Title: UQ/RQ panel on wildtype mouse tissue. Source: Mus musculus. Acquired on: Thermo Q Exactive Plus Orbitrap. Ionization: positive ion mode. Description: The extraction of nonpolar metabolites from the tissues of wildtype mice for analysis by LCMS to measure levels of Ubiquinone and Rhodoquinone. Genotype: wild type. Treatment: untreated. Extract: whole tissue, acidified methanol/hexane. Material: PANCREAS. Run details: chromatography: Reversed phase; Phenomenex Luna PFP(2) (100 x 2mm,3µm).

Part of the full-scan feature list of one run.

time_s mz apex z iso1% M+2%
614 846.616 1.5e4 - - -
614 730.575 2.8e4 - - -
614 794.570 2.4e4 - - -
614 806.583 2.1e4 - - -
614 864.613 1.6e4 - - -
614 842.571 2.0e4 - - -
615 822.439 2.6e4 - - -
615 808.470 2.6e4 - - -
615 740.742 3.9e4 - - -
615 820.438 2.5e4 - - -
615 798.541 1.5e4 - - -
615 878.579 3.7e4 1 30 -
615 941.479 1.9e4 - - -
615 832.462 1.7e4 - - -
615 702.531 1.5e4 - - -
615 968.485 1.5e4 - - -
615 779.475 2.4e4 - - -
615 856.410 2.0e4 - - -
615 794.558 2.0e4 1 60 -
615 894.469 1.4e4 - - -
615 814.525 3.1e4 - - -
615 897.478 1.7e4 - - -
616 744.512 2.6e4 - - -
616 833.468 1.6e4 - - -
616 740.875 1.6e4 - - -
616 800.651 1.5e4 - - -
616 861.560 2.9e4 - - -
616 830.426 2.2e4 - - -
616 832.476 1.6e4 - - -
616 880.484 1.6e4 - - -
616 815.675 3.7e4 - - -
616 778.451 3.1e4 - - -
616 785.604 2.6e4 - - -
616 741.799 1.8e4 - - -
616 802.633 2.5e4 - - -
616 889.564 2.0e4 - - -
617 852.545 1.5e4 - - -
617 797.534 2.2e4 - - -
617 788.914 1.6e4 - - -
617 854.416 1.4e4 - - -
617 834.480 2.3e4 - - -
617 785.612 2.7e4 - - -
617 805.460 2.4e4 - - -
617 886.568 3.5e4 - - -
617 778.452 2.7e4 - - -
617 856.433 1.8e4 - - -
618 844.610 2.4e4 - - -
618 907.521 2.3e4 - - -
618 820.439 2.5e4 - - -
618 731.594 2.4e4 - - -
618 785.004 1.6e4 - - -
618 881.507 2.9e4 - - -
618 794.557 2.4e4 - - -
618 913.463 1.7e4 - - -
618 732.574 1.4e4 - - -
618 748.807 3.3e4 1 56 -
618 883.520 2.0e4 - - -
618 849.463 2.0e4 - - -
618 745.494 1.8e4 - - -
618 820.592 1.4e4 - - -
618 608.512 4.2e4 - - -
618 839.624 3.1e4 - - -
618 766.762 2.9e4 - - -
618 907.510 2.6e4 - - -
618 925.500 1.6e4 - - -
619 834.604 1.9e4 - - -
619 830.428 1.9e4 - - -
619 730.566 2.5e4 - - -
619 805.475 2.3e4 - - -
619 806.568 1.9e4 - - -
619 804.474 4.3e4 - - -
619 893.467 1.5e4 - - -
619 757.563 1.4e4 - - -
619 815.657 4.1e4 - - -
619 907.523 2.0e4 1 77 -
620 830.423 1.5e4 - - -
620 815.673 3.9e4 - - -
620 880.500 2.0e4 - - -
620 721.589 1.9e4 - - -
620 794.570 2.2e4 - - -
620 778.468 2.1e4 - - -
620 785.599 1.9e4 - - -
620 779.460 1.9e4 - - -
620 911.552 1.8e4 - - -
620 766.827 3.5e4 - - -
620 851.488 1.7e4 - - -
620 942.477 1.5e4 - - -
620 783.565 3.9e4 - - -
620 889.586 2.5e4 - - -
620 767.649 2.5e4 - - -
620 861.540 2.3e4 - - -
620 879.574 1.5e4 - - -
621 881.509 3.0e4 - - -
621 862.562 2.5e4 - - -
621 864.627 1.5e4 - - -
621 994.521 1.5e4 - - -
621 805.464 2.6e4 - - -
621 821.452 2.2e4 - - -
621 834.501 2.3e4 - - -
621 882.510 2.0e4 - - -
621 830.431 1.7e4 - - -
622 740.304 3.6e4 - - -
622 861.562 2.6e4 - - -
622 766.249 3.6e4 1 45 -
622 744.514 2.5e4 - - -
622 832.472 2.3e4 - - -
622 800.652 1.5e4 - - -
622 834.619 2.2e4 - - -
622 913.463 1.8e4 - - -
622 749.252 1.7e4 - - -
622 766.307 3.6e4 - - -
622 764.409 2.9e4 - - -
622 764.239 1.7e4 - - -
622 802.635 2.0e4 - - -
622 847.463 1.7e4 - - -
622 822.445 2.9e4 - - -
622 820.453 2.4e4 - - -
622 785.603 2.0e4 - - -
622 842.567 1.7e4 - - -
622 833.477 1.6e4 - - -
623 815.655 4.1e4 - - -
623 834.609 1.6e4 - - -
623 748.312 3.1e4 - - -
623 805.471 2.6e4 - - -
623 790.241 1.7e4 - - -
623 732.575 1.4e4 - - -
623 823.451 2.1e4 - - -
623 996.517 1.5e4 - - -
623 778.543 3.1e4 - - -
623 889.587 2.4e4 - - -
623 772.626 1.4e4 - - -
623 850.473 3.0e4 - - -
623 785.603 2.6e4 - - -
623 784.477 1.8e4 - - -
623 737.534 2.8e4 - - -
623 744.515 2.3e4 - - -
623 908.530 1.5e4 - - -
624 665.466 1.5e4 - - -
624 844.467 1.7e4 - - -
624 749.253 1.7e4 - - -
624 865.452 1.5e4 - - -
624 633.519 1.5e4 - - -
625 862.561 2.7e4 - - -
625 879.576 1.6e4 - - -
625 861.546 2.8e4 - - -
625 784.478 1.9e4 - - -
625 911.561 1.4e4 - - -
626 832.469 2.7e4 - - -
626 814.534 2.2e4 - - -
626 808.485 2.1e4 - - -
626 880.496 1.6e4 - - -
626 875.494 2.1e4 - - -
626 785.611 2.6e4 - - -
626 850.472 3.0e4 - - -
626 881.509 2.8e4 - - -
626 832.475 2.7e4 - - -
626 910.556 2.3e4 - - -
626 913.454 1.5e4 - - -
626 907.531 2.0e4 - - -
627 804.465 4.3e4 1 61 -
627 861.561 2.7e4 - - -
627 851.490 1.7e4 - - -
627 749.813 1.6e4 - - -
627 794.440 1.5e4 - - -
627 929.774 1.4e4 - - -
627 864.449 2.2e4 1 81 -
627 815.664 4.0e4 - - -
627 867.463 2.3e4 - - -
627 808.481 1.5e4 1 81 -
627 804.475 4.0e4 - - -
627 907.514 2.1e4 1 57 -
627 732.572 1.7e4 - - -
627 834.621 1.6e4 - - -
627 903.586 4.2e4 - - -
627 748.247 3.1e4 - - -
627 844.617 1.7e4 - - -
627 852.543 1.4e4 - - -
628 794.569 2.6e4 - - -
628 780.573 1.4e4 - - -
628 862.562 2.4e4 - - -
628 756.555 2.6e4 - - -
628 749.253 1.6e4 - - -
628 822.452 2.6e4 - - -
628 785.614 2.3e4 - - -
628 907.534 1.8e4 - - -
628 889.585 3.2e4 - - -
629 846.465 1.5e4 - - -
629 875.492 2.1e4 - - -
629 804.466 3.9e4 - - -
629 889.572 2.5e4 - - -
629 794.563 2.4e4 - - -
629 798.535 1.4e4 - - -
629 839.642 3.0e4 - - -
629 803.451 3.0e4 - - -
629 820.443 2.6e4 - - -
629 748.311 2.6e4 - - -
629 844.606 1.8e4 - - -
629 808.477 1.8e4 - - -
630 785.611 2.2e4 - - -
630 889.587 2.2e4 - - -
